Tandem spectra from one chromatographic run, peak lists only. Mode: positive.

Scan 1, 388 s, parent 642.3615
STRONG	188.0917,339.2897,340.2924,558.3212
MEDIUM	122.0598,140.0712,152.0700,206.1018,220.0371,294.0722,540.3097,559.3234,588.3310,606.3419

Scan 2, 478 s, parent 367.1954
STRONG	367.1934
MEDIUM	237.0811,331.2139

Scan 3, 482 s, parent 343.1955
STRONG	343.1941
MEDIUM	211.0612,223.0612
WEAK	263.1029

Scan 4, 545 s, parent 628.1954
STRONG	223.0631,225.0433,281.0525,285.0092,299.0599,355.0706,356.0706,357.0694,359.0281
MEDIUM	224.0636,267.0007,341.0186,371.0961,372.1013

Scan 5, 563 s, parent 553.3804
STRONG	550.6294,551.6299,553.3831
MEDIUM	280.2628

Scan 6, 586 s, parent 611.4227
STRONG	611.4228

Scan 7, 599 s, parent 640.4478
STRONG	640.4462
MEDIUM	283.2572

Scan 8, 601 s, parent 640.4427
STRONG	640.4443
MEDIUM	311.2992

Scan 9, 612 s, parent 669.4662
STRONG	669.4665
MEDIUM	190.9007

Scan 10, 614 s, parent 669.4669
STRONG	669.4653
MEDIUM	365.1021

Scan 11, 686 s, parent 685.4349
STRONG	685.4379
WEAK	117.9589

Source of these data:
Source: Mus musculus
Mass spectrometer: impact
Preparation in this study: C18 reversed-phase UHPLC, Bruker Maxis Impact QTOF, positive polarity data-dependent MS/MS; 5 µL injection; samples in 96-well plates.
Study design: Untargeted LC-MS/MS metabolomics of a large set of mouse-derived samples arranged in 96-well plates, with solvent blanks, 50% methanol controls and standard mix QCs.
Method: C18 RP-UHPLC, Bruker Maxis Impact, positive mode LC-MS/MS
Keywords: GNPS, Metabolomics, mus musculus
